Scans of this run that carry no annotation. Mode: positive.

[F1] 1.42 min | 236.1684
strong (>30%): 104.1341 194.9407 218.1396
medium (5-30%): 116.1071 132.0271 171.1335 219.0435
weak (<5%): 194.0898

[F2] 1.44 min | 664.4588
strong (>30%): 608.3667
medium (5-30%): 551.1893 552.3566 607.6600

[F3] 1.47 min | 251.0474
strong (>30%): 134.1475 175.1511 181.1016 209.1731 232.1114 233.1764
medium (5-30%): 121.0663 129.1341 131.1036 133.0226 149.1295 154.1036 161.0626 187.2279 195.2332 201.1457 205.1422 209.9691 234.1973 235.0617
weak (<5%): 119.0228 191.1349

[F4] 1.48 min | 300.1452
strong (>30%): 282.2119 283.1950
medium (5-30%): 89.1198 123.0173 128.0914 145.1722 149.0853 164.9624 179.9957 189.0805 199.1375 225.1343 239.8449 241.7435 258.1370 258.9275 264.3061 265.3257 271.1446 272.1841 281.1579 285.0867

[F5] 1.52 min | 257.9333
strong (>30%): 102.9759 141.0661 154.0108 201.1317 206.8168 257.9352

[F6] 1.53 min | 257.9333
strong (>30%): 184.1934 187.8222 197.9612 198.9267 212.2435 216.9141 226.2255 240.0997 241.1760
medium (5-30%): 69.0981 83.0829 94.0509 142.0790 186.0061 197.2389 199.9842 216.1937

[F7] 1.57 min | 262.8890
strong (>30%): 132.0795 245.2104
medium (5-30%): 133.0160 146.1139 149.0807 165.0920 181.1207 187.0276 189.2027 192.1227 193.1305 201.9742 203.0145 220.9713 221.9688 227.1664
weak (<5%): 121.0291

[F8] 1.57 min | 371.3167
strong (>30%): 129.0387 146.9686 259.1183
medium (5-30%): 111.0234 158.9830 241.2334 265.2187 309.3711 310.9240 315.0534 353.2562 354.1077
weak (<5%): 171.2152 277.0252

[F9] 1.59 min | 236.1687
strong (>30%): 104.1250
medium (5-30%): 118.1128 119.1077 180.0517 194.0604 194.9167 218.2587
weak (<5%): 207.9259

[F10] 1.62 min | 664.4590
strong (>30%): 608.3763
medium (5-30%): 552.3733 607.5627
weak (<5%): 527.8722

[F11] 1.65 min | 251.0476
strong (>30%): 175.0411 210.0159 233.0797
medium (5-30%): 59.0844 108.9964 139.0894 148.9757 157.0785 177.0756 191.1866 193.0456 195.1912 215.1518 221.1696 223.1890
weak (<5%): 135.0994 234.0096

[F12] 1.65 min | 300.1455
strong (>30%): 283.1238
medium (5-30%): 129.0899 146.1174 193.2447 223.2606 229.1652 240.9426 242.1205 258.2221 272.1474
weak (<5%): 85.0859 200.1768 210.1127 259.0762

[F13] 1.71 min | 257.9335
strong (>30%): 164.9983 198.0275 240.1432 241.0776
medium (5-30%): 136.1562 149.1277 164.1193 171.1528 177.9530 182.0001 184.0618 186.0692 212.1789 217.1981 226.2102 230.2114 239.0159
weak (<5%): 102.1412

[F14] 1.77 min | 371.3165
strong (>30%): 128.9957 146.9339 158.9885 241.0072 259.2179
medium (5-30%): 111.0629 253.1998 265.2974 268.2208 283.3294 297.0929 309.3430 310.9417 315.1860 330.0630 339.2597 353.3805 354.3666
weak (<5%): 329.2720

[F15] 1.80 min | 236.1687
strong (>30%): 104.0452
medium (5-30%): 171.0730 194.0734 194.9904 208.0945 218.2289 219.1819
weak (<5%): 152.0359 180.0419 192.0703

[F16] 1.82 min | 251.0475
strong (>30%): 193.1727 233.2159
medium (5-30%): 123.0558 127.0607 135.1665 145.0725 155.0809 159.1274 163.1001 167.1516 175.2208 181.1566 187.1747 191.0927 195.1722 205.1849 210.0675 215.2266 223.1597 224.1664 234.0826
weak (<5%): 105.0265

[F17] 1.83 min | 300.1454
strong (>30%): 283.2946
medium (5-30%): 85.1185 123.0956 180.9209 240.0247 241.1698 254.2554 255.0544 273.0575 282.1942
weak (<5%): 163.8368 200.0967 215.1137 264.1791

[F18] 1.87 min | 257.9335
strong (>30%): 92.0370 94.9447 107.9069 110.9846 135.9981 137.0540 155.8183 159.8618 225.2613 257.9334

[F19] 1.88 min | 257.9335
strong (>30%): 142.1854 156.0303 171.9876 198.0936 216.0926 230.1995 241.0759
medium (5-30%): 100.1369 140.9917 143.0633 161.1744 164.0998 173.0218 196.0414 199.0706 199.8379 202.1141 214.2138 217.1055 222.2209 223.1463 241.7237

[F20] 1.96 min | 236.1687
strong (>30%): 104.0578
medium (5-30%): 171.1673 193.9383 218.0446
weak (<5%): 195.0489

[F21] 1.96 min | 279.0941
strong (>30%): 279.0941
weak (<5%): 119.8323 120.9717 147.1236

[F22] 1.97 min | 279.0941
strong (>30%): 205.0689 261.1074
medium (5-30%): 83.0331 135.0851 137.1554 149.0059 164.9346 187.1416 219.0252 243.1828 262.1783
weak (<5%): 69.0410 141.1678 167.0845

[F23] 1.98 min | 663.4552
strong (>30%): 608.3458
medium (5-30%): 552.2835 607.5312
weak (<5%): 551.2847

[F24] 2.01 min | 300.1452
strong (>30%): 241.0319 282.3068 283.1284
medium (5-30%): 84.1055 132.0795 188.1042 210.0157 227.1667 239.2450 243.2086 254.2943 255.1955 256.2033 258.2663 264.0687 265.1433 270.2579
weak (<5%): 123.0942 128.0829 146.0781 164.0948 213.1902

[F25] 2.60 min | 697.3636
strong (>30%): 679.5078 680.4610
medium (5-30%): 591.4908 644.7084 678.8362 688.5991
weak (<5%): 666.9969

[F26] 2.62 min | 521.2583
strong (>30%): 503.2925 504.3074 521.2540
medium (5-30%): 512.4078

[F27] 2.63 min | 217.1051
strong (>30%): 217.1050
weak (<5%): 128.0142

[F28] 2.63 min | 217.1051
strong (>30%): 110.9986 128.0604 155.0602 199.1903
medium (5-30%): 85.1043 129.1082 154.0178 157.1506 173.1618 189.1516

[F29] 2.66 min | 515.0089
strong (>30%): 104.9925 186.9960 268.9993

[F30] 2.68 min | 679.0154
strong (>30%): 186.9958 268.9991
medium (5-30%): 104.9923

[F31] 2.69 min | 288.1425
strong (>30%): 182.1176 226.0814 270.2346
medium (5-30%): 183.2087 186.1617 190.1987 199.1827 200.1543 227.0835 228.1854 244.2011 256.1677 271.2640
weak (<5%): 100.0442 204.0779

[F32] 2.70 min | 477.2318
strong (>30%): 460.2252
medium (5-30%): 468.4374
weak (<5%): 459.2585

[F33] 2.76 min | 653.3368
strong (>30%): 636.4319 644.4883
medium (5-30%): 600.7732 622.5308 635.4555
weak (<5%): 489.1962 571.0162

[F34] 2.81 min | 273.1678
strong (>30%): 183.9932 185.0811 255.2347
medium (5-30%): 87.0234 96.0695 97.0377 123.0751 128.0402 146.0309 158.1541 167.1360 173.1434 187.0922 199.1625 203.1269 211.0750 214.2001 215.0364 217.0807 229.0072 231.1410 256.1691

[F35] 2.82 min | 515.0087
strong (>30%): 104.9924 186.9958 268.9990

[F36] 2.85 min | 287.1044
strong (>30%): 151.1369 156.1484 182.1407 188.1295 227.0737 241.2353 269.1956
medium (5-30%): 168.0291 181.1145 199.2322 200.2096 205.2259 207.0833 217.2751 222.2312 225.1012 228.1932 229.1612 242.1113 245.2564 255.2851 268.3051

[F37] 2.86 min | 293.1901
strong (>30%): 128.9537 261.0131
weak (<5%): 172.9909

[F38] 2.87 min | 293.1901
strong (>30%): 128.9066 194.0203 260.9674 275.1551
medium (5-30%): 101.1134 132.1256 187.1986 203.0534 229.1124 237.2195 262.1060
weak (<5%): 223.0919 257.1966

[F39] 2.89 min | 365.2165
strong (>30%): 132.0085 133.0465 264.2043 265.1883 266.1228 333.2457 347.1732
medium (5-30%): 116.0775 252.2552 259.2000 262.2477 278.3021 283.0972 290.9749 305.2650 329.2922 348.1741
weak (<5%): 174.0991 215.2349 241.0812 244.1650 334.2394

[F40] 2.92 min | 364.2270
strong (>30%): 100.1122 132.0480

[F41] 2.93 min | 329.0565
strong (>30%): 293.1939 311.2048
medium (5-30%): 119.9937 127.0571 155.0889 201.0945 226.8856 229.1052 277.2165
weak (<5%): 141.0730 147.0840 187.1440 223.1144

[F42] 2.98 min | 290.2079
strong (>30%): 183.9694
medium (5-30%): 102.1406 130.9757 154.0565 181.9742 186.1500 188.0635 193.9028 261.7590

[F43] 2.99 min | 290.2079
strong (>30%): 184.1934 272.1689 273.0824
medium (5-30%): 72.0727 85.0567 132.0898 154.9467 167.0029 180.1712 181.1990 185.1100 186.0374 187.0983 192.9865 202.0202 227.0429 232.2536 245.1716 254.2235 255.1690 256.2028 259.2170

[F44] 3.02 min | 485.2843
strong (>30%): 254.1135
medium (5-30%): 384.6502 427.1321 467.4018 468.2451 473.9018 476.5830

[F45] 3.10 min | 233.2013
strong (>30%): 107.0998 108.0941 171.1335
weak (<5%): 170.1605

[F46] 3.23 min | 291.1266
strong (>30%): 216.9959 259.0486
medium (5-30%): 234.9943 273.1398

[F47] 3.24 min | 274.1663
strong (>30%): 256.1457
medium (5-30%): 112.0421 128.0796 146.0763 147.0974 172.1483 173.1422 174.0371 175.0538 191.8203 197.2053 216.0742 227.9613 229.1133 238.1278 242.2466 246.1916 257.1254
weak (<5%): 74.1021 199.1534 208.1316 218.2351

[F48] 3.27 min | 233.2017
strong (>30%): 100.1189 107.0624 108.0546 116.1085 175.8879
medium (5-30%): 90.1226 117.1078 151.1286 157.1706 171.0809 173.1053 174.9390 177.0796 191.1924 215.0350
weak (<5%): 205.2463

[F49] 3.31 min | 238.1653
strong (>30%): 96.8562 112.9408 141.1114 152.9341 168.0759 214.0550

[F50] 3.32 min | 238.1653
strong (>30%): 75.1035 103.0985
medium (5-30%): 58.0745 100.0811 104.1331 115.1229 132.0269 144.1793 156.1270 166.1070 174.9469 180.1369 194.2190 195.0482 196.0926 196.9992 219.0239 220.1585 221.2788
weak (<5%): 176.0418

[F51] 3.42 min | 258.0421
strong (>30%): 196.0055 258.0422
medium (5-30%): 194.0100 195.0133

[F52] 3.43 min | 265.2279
strong (>30%): 176.0916 192.0898 220.1364
medium (5-30%): 177.0816 183.0560

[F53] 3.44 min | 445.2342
strong (>30%): 333.0986 387.2290 426.3408 427.3380 428.4534 436.8545
medium (5-30%): 207.0790 260.0461 263.0208 338.2605 346.3950 355.2885 359.3172 374.6997 385.1671 386.2080 399.2064 401.4534 409.3231 412.2911 413.4439 417.2835

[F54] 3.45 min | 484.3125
strong (>30%): 171.0666 475.7907
medium (5-30%): 466.3992 467.3120 475.1404

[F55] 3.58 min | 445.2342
strong (>30%): 277.1458 279.1974 320.2341 321.3619 338.9629 344.3771 355.2621 357.2062 386.0786 387.3194 417.5137 426.2704 427.2487 428.3012
medium (5-30%): 257.0291 260.2958 269.1799 287.1879 322.2280 372.2608 389.0893 410.4555

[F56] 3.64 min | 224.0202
strong (>30%): 177.9984
medium (5-30%): 176.9675 205.0840 206.1583
weak (<5%): 105.0636 182.1092

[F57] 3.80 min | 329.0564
strong (>30%): 98.9843
medium (5-30%): 130.8809 174.9929 176.9899 181.8001 215.7656 293.1960 311.2050 326.7622
weak (<5%): 96.8648 159.0525

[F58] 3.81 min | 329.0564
strong (>30%): 251.0024 252.8866 271.0369 311.1791
medium (5-30%): 174.9556 293.2347 297.1346
weak (<5%): 176.9396 269.2046 283.2559 312.2184

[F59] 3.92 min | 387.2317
strong (>30%): 105.0700 387.2357
medium (5-30%): 112.0685 180.8999 266.7882 271.1772 333.8909 371.9739 375.7338

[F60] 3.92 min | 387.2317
strong (>30%): 281.1724
medium (5-30%): 105.0390 263.1510 299.1717 325.3017 327.2065 328.1705 331.2390 355.3529 369.2949 370.2581
weak (<5%): 315.2547

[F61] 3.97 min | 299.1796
strong (>30%): 217.0690 253.1638 281.2232
medium (5-30%): 158.1503 159.0776 239.1971 263.2702 280.3150
weak (<5%): 199.1939 225.2220

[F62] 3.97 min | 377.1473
strong (>30%): 291.0985 319.0934
medium (5-30%): 122.8941 129.1483 148.1478 168.1387 182.0100 195.0806 210.0052 244.9510 255.8368 258.1490 282.6946 302.1890

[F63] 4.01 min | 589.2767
strong (>30%): 571.2162 572.0543 577.4994
medium (5-30%): 421.1655 457.9927 474.8799 483.3620 491.2234 531.3065 553.2642 562.3716 579.9129
weak (<5%): 341.1592 378.3984 493.0227 527.5531 529.4946 530.2291 580.5715

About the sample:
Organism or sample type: Homo sapiens
Mass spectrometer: LTQ Orbitrap Velos
Preparation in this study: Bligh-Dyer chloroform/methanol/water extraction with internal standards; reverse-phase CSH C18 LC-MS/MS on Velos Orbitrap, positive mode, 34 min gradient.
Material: cells
Treatment: SARS-CoV-2 infection (USA-WA1/2020)
Strain: HEK293T-ACE2
Study: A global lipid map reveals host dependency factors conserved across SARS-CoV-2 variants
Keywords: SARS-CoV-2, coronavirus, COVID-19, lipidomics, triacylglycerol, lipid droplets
